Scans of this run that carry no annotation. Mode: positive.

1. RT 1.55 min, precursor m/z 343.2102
>70%:
183.1002
30-70%:
89.0586, 110.9731, 163.0728, 203.9867, 272.0874, 273.2869
10-30%:
125.0947, 145.0828, 164.0772, 183.1364, 184.0997, 200.0746, 201.1203, 242.0296, 244.8211, 255.0270, 291.2128, 302.0092, 302.1579, 309.2039, 320.0266, 321.0314, 326.6758, 327.2084, 328.2100, 341.2704
<10%:
249.0116

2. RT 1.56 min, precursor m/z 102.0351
>70%:
79.0189, 97.0305
30-70%:
88.0231
10-30%:
79.0353, 91.0279, 100.0341
<10%:
86.0586

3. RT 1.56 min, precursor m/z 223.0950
>70%:
223.0955
30-70%:
159.9673
10-30%:
125.0947, 141.9583, 143.1142, 150.0703, 158.1436, 160.9667, 167.0708, 177.1400, 181.9480, 182.9887, 183.0976, 192.0604, 203.9782, 204.1403, 205.0655, 207.1398, 219.0294
<10%:
97.9628, 177.0102, 177.0764, 181.9990, 201.0216, 204.8432, 210.1957

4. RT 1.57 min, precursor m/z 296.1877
>70%:
257.2486
30-70%:
95.0905, 97.0608, 105.0303, 123.1215, 125.0969, 133.1009, 141.1686, 152.0467, 163.1150, 166.9808, 183.1002, 185.0726, 185.0943, 186.9918, 197.0794, 205.0598, 206.9737, 211.0304, 232.8333, 236.0083, 239.1249, 239.2572, 248.9834, 261.0693, 266.0514, 267.0782, 275.2778

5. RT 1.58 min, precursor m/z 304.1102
>70%:
85.1049, 129.0747, 137.0597, 167.0374, 187.9892, 191.0605, 192.1514, 199.0687, 229.0347, 240.0429, 243.0295, 258.1033, 262.0768, 265.0331, 269.0528
30-70%:
110.0735, 119.9598, 130.9992, 139.1095, 173.0136, 203.0668, 205.9899, 206.0327, 245.0629, 246.0750, 250.9972, 257.0524, 258.0361

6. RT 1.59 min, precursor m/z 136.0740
>70%:
136.0723
10-30%:
91.0606, 109.0652, 117.9585, 118.9419

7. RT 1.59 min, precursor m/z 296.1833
>70%:
183.1030
10-30%:
89.0567, 95.0828, 123.0773, 125.0969, 136.0724, 147.8260, 173.1498, 175.9817, 191.1045, 198.8800, 209.0115, 222.1122, 229.0798, 232.9183, 237.2329, 239.2384, 245.0765, 251.0445, 251.0729, 257.2444, 261.0789, 275.2712, 276.9577, 277.1234, 279.1115, 279.9666
<10%:
182.0983

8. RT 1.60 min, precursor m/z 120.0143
>70%:
120.0118
30-70%:
118.0450

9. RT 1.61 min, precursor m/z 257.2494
>70%:
257.2467
30-70%:
83.0855, 103.0745, 114.0977, 171.0975, 183.0315, 214.0974, 220.9747, 224.9867, 234.0374, 239.1280, 245.9996
10-30%:
86.1066, 89.0661, 133.1009, 163.0972, 167.0657, 168.0963, 181.0739, 199.0894, 209.1929, 210.9322, 213.0620, 217.0370, 221.0191, 222.0322, 223.1337, 239.0419

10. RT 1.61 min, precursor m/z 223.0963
>70%:
183.1015, 223.0957
30-70%:
113.9660, 141.9619, 150.0630, 157.0867, 163.9753
10-30%:
97.9688, 110.0714, 137.0911, 141.9358, 150.0167, 154.1003, 159.9697, 161.0930, 177.9409, 181.0632, 187.0163, 187.0789, 200.9765, 201.0837, 205.2052

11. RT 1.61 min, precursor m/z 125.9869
>70%:
84.9599, 125.9867
30-70%:
95.0517, 124.0308

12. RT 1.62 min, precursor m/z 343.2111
>70%:
183.0990
30-70%:
163.0745
10-30%:
105.0397, 110.0672, 155.0653, 181.0808, 182.0849, 184.1047, 193.0491, 196.0610, 221.0280, 225.1479, 240.9627, 257.0429, 261.1143, 269.0659, 277.0505, 279.0749, 279.1314, 286.2823, 295.0872, 295.8741, 297.0391, 313.0092, 317.0998, 331.2240, 337.9037, 341.2558

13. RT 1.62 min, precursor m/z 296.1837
>70%:
183.0981
30-70%:
91.0530, 119.9533, 184.1020, 201.0611, 224.0801, 239.0849, 239.2403, 252.0483, 252.9781, 254.0206, 257.2471, 275.2613
10-30%:
107.0811, 181.0230, 181.0900, 183.1931, 191.8812, 233.1644, 235.1165, 250.9437, 272.1039, 273.0370, 277.0340
<10%:
256.2076

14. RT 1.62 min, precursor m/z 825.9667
>70%:
825.9594
30-70%:
216.8933, 229.9693, 246.9557, 247.8886, 247.9137, 317.9297, 357.8988, 360.8869, 360.9134, 363.9634, 378.1007, 378.8828, 433.9541, 441.1268, 486.9554, 558.9625, 582.9381, 611.4852, 638.1331, 661.2794, 663.0975, 711.0151
10-30%:
338.8996, 503.9478, 527.9001, 670.0444, 823.0173

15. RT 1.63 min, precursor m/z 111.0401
>70%:
87.0064, 88.0227, 99.0140
30-70%:
82.0681, 88.0024, 91.0283, 97.0117, 97.0265, 100.0102, 100.0362, 102.0385, 109.0173
10-30%:
91.0529, 97.0901, 98.9601, 105.9022, 106.1460

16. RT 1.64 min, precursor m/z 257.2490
>70%:
257.2506
30-70%:
103.0724, 131.1085, 187.1605, 217.0926, 228.1349
10-30%:
85.1067, 139.0789, 147.0840, 149.1331, 189.0438, 192.0189, 205.0939, 231.0691, 233.0519, 234.9241, 239.1425, 239.2479, 240.2494, 241.1881, 243.1268
<10%:
157.0617, 230.1745, 238.8633, 241.9274

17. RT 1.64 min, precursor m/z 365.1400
>70%:
365.1360
30-70%:
183.1014, 185.0861, 188.0742, 201.1287, 205.0996, 206.1012, 228.9743, 251.1301, 252.1841, 253.0761, 253.1331, 266.0188, 321.1348
10-30%:
91.0529, 205.7671, 207.1454, 225.0522, 227.0630, 249.7878, 301.1485, 305.8604, 330.1164, 340.2159, 342.1643, 343.2032
<10%:
203.0498, 316.0975

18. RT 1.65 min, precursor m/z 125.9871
>70%:
84.9614
30-70%:
98.9997
10-30%:
78.9822, 115.9418, 125.9911

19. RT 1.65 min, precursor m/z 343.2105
>70%:
183.0985
30-70%:
163.0758, 164.0797
10-30%:
105.0376, 139.0507, 146.0672, 151.1131, 167.0373, 173.1497, 176.0899, 181.0444, 181.0872, 182.9668, 183.9480, 184.0992, 185.1058, 200.9284, 217.0515, 217.1278, 227.0750, 285.2291, 286.9593, 293.1245, 298.9182, 300.0616, 303.9386, 317.1457
<10%:
228.0628

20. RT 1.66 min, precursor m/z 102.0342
>70%:
88.0250
30-70%:
79.0172, 97.0303
10-30%:
80.9971, 82.0213, 83.0501, 84.9607, 91.0260, 100.0281
<10%:
79.0618, 91.0986, 99.9644

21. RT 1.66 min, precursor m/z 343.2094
>70%:
183.1003
30-70%:
163.0762
10-30%:
105.0560, 137.0631, 153.1259, 164.0491, 164.0807, 165.0576, 173.0779, 184.1047, 188.0710, 190.0111, 195.0312, 213.1666, 218.8645, 228.0538, 271.0183, 273.1159, 313.2240, 325.1454, 328.1956
<10%:
225.2823, 245.7905, 257.7229, 282.0350, 327.1905

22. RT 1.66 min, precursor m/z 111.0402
>70%:
88.0230, 97.0431, 98.0003, 99.0154, 100.0281, 106.0149
30-70%:
87.0046
10-30%:
100.0062, 101.0859

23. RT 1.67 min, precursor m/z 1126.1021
>70%:
188.0714
30-70%:
205.0965
10-30%:
146.0649, 183.0934, 189.0631, 206.0973, 207.0538, 330.8582, 423.1436, 540.9940, 560.0923, 565.9621, 589.9166, 617.5583, 659.9187, 667.3167, 677.9753, 740.0199, 770.9192, 789.9892, 790.9572, 845.9614, 893.6765, 921.9994, 944.0068, 953.2706, 959.9862, 986.6094

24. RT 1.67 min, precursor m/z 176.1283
>70%:
136.0747
30-70%:
131.0379, 132.0057
10-30%:
101.0599, 141.0929, 146.9634, 157.1166, 158.9179, 158.9655, 162.1353
<10%:
137.0771

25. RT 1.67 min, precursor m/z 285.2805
>70%:
85.0993
30-70%:
96.0965, 102.0667, 107.0872, 111.1179, 114.0573, 121.1004, 125.0992, 127.0971, 130.0919, 151.0765, 152.0590, 153.0915, 158.9781, 167.0451, 171.0142, 199.0625, 199.1018, 206.1127, 217.0839, 225.0075, 245.0641, 248.9708, 255.9751, 263.0842, 266.9904
10-30%:
225.1061, 226.2122

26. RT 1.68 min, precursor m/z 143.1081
>70%:
143.1090
30-70%:
125.0961
10-30%:
84.9606, 97.1031, 107.0847
<10%:
85.0663, 97.9720, 108.0884, 108.9655, 114.0297, 128.9368

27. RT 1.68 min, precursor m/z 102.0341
>70%:
88.0245
30-70%:
79.0187
10-30%:
78.0107, 91.0258, 97.0301, 100.0333
<10%:
83.0864, 90.8840, 92.1158, 94.0165

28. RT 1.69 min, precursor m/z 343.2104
>70%:
183.1000
30-70%:
89.0548, 105.0340, 139.0907, 157.1316, 162.0897, 163.0747, 175.0405, 181.0873, 182.0822, 184.1046, 193.0435, 208.0459, 209.0979, 211.1346, 213.0794, 217.0076, 227.1021, 232.0019, 233.1522, 251.0666, 254.0586, 296.9053, 296.9876, 341.1491, 341.1859
10-30%:
320.1442, 341.6787

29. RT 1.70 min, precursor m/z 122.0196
>70%:
79.0512, 82.0213, 88.0228, 111.0404
30-70%:
105.0703

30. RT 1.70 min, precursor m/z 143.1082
>70%:
143.1068
30-70%:
125.0962
10-30%:
83.0881, 84.9585, 85.0603, 97.1040, 97.9668, 102.0124, 102.9654, 107.0863, 114.9667, 119.9794, 120.0230, 121.9713, 123.0198, 125.9888, 126.0938, 127.9758, 131.0492, 131.9759, 140.0499
<10%:
84.9928, 101.9521, 107.1222

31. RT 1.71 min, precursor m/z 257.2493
>70%:
95.0478, 97.0640, 101.0058, 141.0905, 163.0717, 197.0234, 221.0751, 239.1494, 247.1401
30-70%:
84.9562, 89.0210, 198.0976, 198.1872, 239.1063, 241.1170
10-30%:
149.8314

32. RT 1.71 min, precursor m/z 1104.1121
>70%:
183.0982
10-30%:
120.0797, 181.0861, 183.0044, 184.1015, 211.0910, 581.9674, 943.9911
<10%:
129.0023, 182.0536, 185.0809, 185.1023, 267.1560, 400.9345, 443.1100, 465.7506, 469.9951, 498.4538, 564.0033, 622.4242, 636.0027, 654.0774, 740.0898, 830.8687, 943.4332, 944.9908, 1026.9072, 1039.2593

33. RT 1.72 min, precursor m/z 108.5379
>70%:
98.5142
30-70%:
88.5091, 89.5099, 96.0068, 106.5072
10-30%:
89.3668, 97.5338

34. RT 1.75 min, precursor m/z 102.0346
>70%:
79.0177, 88.0234
30-70%:
100.0310
10-30%:
82.0175, 84.9580, 89.0219, 91.0283, 97.0296
<10%:
79.0848, 83.0011, 92.9389, 97.0823

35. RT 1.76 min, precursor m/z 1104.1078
>70%:
183.0987
10-30%:
180.0976, 181.0880, 181.9344, 182.0902, 185.0779, 185.1050, 197.0765, 337.9584, 365.1373, 410.9589, 443.9818, 477.0238, 624.9690, 689.9041, 789.7650, 789.9615, 882.8746, 943.9730, 1039.9180
<10%:
501.1501, 601.7940, 669.6576, 900.9849, 917.9338, 977.9636, 1005.9753, 1059.9822

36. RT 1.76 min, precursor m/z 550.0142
>70%:
526.9784
30-70%:
152.0614, 166.9344, 168.9384, 204.9713, 227.0240, 237.9721, 253.9824, 281.9279, 385.4694, 386.9634, 388.1428, 395.4738, 404.4810, 418.0699, 457.2682, 497.9252, 506.4972, 527.4792, 527.9912, 528.4944, 528.5264, 528.9841, 534.9559, 537.0063, 537.9844, 538.4969, 539.4904

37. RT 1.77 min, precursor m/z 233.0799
>70%:
233.0778
10-30%:
95.0885, 107.0872, 140.1535, 148.0389, 160.9791, 167.1067, 169.9798, 179.0042, 181.0871, 191.1126, 199.1662, 202.0526, 204.0946, 211.0476, 216.1317, 219.0233, 220.9656
<10%:
175.0113, 205.9812, 210.2619, 213.9167

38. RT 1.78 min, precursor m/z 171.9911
>70%:
150.0161
30-70%:
93.0060, 109.0692, 111.0779, 114.0934, 125.0612, 130.0033, 132.0006, 134.0231, 137.0602, 140.0004, 148.0486, 152.0736, 155.1073, 159.0758, 161.0448, 169.9253
10-30%:
154.9611

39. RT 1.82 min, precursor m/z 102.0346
>70%:
79.0187, 88.0231
10-30%:
75.0113, 91.0302, 97.0294, 97.9175, 100.0309
<10%:
79.0689, 89.1093, 93.0887

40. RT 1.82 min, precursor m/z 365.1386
>70%:
365.1363
30-70%:
168.0756, 179.0736, 195.1119, 198.9923, 208.0603, 280.1032, 303.1725, 303.2245
10-30%:
137.0598, 151.1034, 165.0551, 167.0837, 181.0686, 237.0307, 238.8450, 243.0897, 272.1104, 280.8698, 295.0188, 300.8863, 301.0071, 305.8536, 317.0715, 324.9624, 344.0335, 363.1741, 363.2234

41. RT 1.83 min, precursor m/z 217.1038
>70%:
217.1040
30-70%:
99.0433, 207.0653
10-30%:
111.0780, 157.0842, 160.0867, 163.0769, 166.0460, 171.1027, 172.1300, 174.9904, 176.9547, 179.9909, 183.1123, 183.1311, 197.0068, 199.1299, 201.0526, 201.1514
<10%:
152.1057

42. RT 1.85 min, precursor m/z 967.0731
>70%:
922.0085
30-70%:
466.0089, 481.5425, 789.9962
10-30%:
365.1111, 370.9640, 423.4263, 453.9418, 467.0019, 478.7559, 491.2072, 509.4178, 565.9766, 576.3022, 630.0548, 658.2483, 677.9498, 682.1432, 707.9249, 725.0193, 727.8622, 756.9753, 764.1103, 766.9847, 804.8317, 834.5336, 923.0228, 925.9659

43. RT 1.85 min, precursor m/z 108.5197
>70%:
97.5113, 98.5142, 107.0173
10-30%:
98.6970

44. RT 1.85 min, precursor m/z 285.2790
>70%:
285.2753
30-70%:
93.0676, 95.0964, 141.1639, 192.9800, 193.0906, 219.1326, 227.0917, 229.9875, 243.2279
10-30%:
84.9618, 89.0586, 118.0840, 141.0788, 155.1744, 158.0861, 169.0938, 173.0189, 184.8860, 203.0131, 216.0530, 234.9457, 244.2548, 261.8933, 267.0295, 269.1411, 271.9268
<10%:
229.8336

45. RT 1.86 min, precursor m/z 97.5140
>70%:
96.9942, 97.0079
30-70%:
97.3434

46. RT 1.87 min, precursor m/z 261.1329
>70%:
261.1328
<10%:
109.0985, 125.0569, 125.0992, 132.0972, 153.0054, 157.0868, 169.0265, 174.0519, 177.9462, 178.0764, 182.0501, 183.1050, 189.1289, 190.9973, 191.0413, 197.0879, 203.0159, 204.0466, 213.0912, 215.0888, 218.1438, 220.1266, 221.0724, 227.1472, 230.1324, 237.0522, 259.0891

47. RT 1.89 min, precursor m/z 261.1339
>70%:
261.1299
10-30%:
127.0724
<10%:
97.1019, 121.0631, 135.0805, 140.0570, 153.0988, 173.9888, 178.1426, 179.0709, 182.0768, 184.9806, 188.9946, 196.1167, 198.9529, 203.9725, 217.1278, 219.0500, 221.1167, 224.1456, 224.1724, 225.1418, 227.1411, 227.1861, 243.1517, 243.2293, 243.9530, 259.1017

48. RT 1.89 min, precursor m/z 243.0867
>70%:
243.0842
30-70%:
127.1711, 140.1135, 183.1014, 220.2445
10-30%:
109.0610, 109.0964, 112.9717, 118.0017, 145.0468, 161.9681, 169.0497, 169.0911, 179.0629, 181.0578, 190.0824, 195.9077, 199.0652, 208.1377, 215.0623, 219.0441, 226.1224, 227.1501, 233.0914

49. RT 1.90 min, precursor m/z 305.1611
>70%:
305.1568
30-70%:
111.1178, 125.1014, 137.0615, 138.0652, 144.0705, 178.0629, 181.0471, 187.1033, 199.0596, 204.9714, 207.0653, 211.1027, 215.0653, 272.0972, 273.0534, 278.0750, 286.0970, 287.9210, 303.1412
10-30%:
179.9855, 185.0808, 217.0750, 234.1409, 245.0142, 259.0441, 269.0201, 303.1932

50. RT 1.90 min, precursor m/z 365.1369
>70%:
365.1332
30-70%:
82.0231, 96.0848, 189.0384, 207.0538, 209.0777, 257.0141, 257.0364, 258.8712, 262.0638, 305.2134, 321.1296, 323.1173, 327.1112, 335.0598, 343.0079
10-30%:
155.0727, 167.1068, 173.0057, 181.0712, 225.2553, 231.0873, 253.1458, 267.0196, 278.9119, 283.0519, 342.0576, 342.7721

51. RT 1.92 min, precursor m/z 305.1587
>70%:
305.1548
30-70%:
137.0598, 169.0497, 227.1951
10-30%:
127.0410, 151.0985, 174.9535, 187.0952, 215.0565, 227.0031, 229.9783, 232.0595, 235.0492, 235.0859, 243.0338, 259.0505, 262.9473, 263.0183, 263.1313, 263.9455, 272.1005, 277.0754, 279.0482, 282.9984, 286.1407, 286.2822, 288.1777, 303.2209

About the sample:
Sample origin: Homo sapiens
Mass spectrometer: maXis
Material: phone surface swab
Extract: ethanol-water (1:1)
Time: 4 months after first collection (Time2)
Method: maXis Impact, ESI positive
Dataset: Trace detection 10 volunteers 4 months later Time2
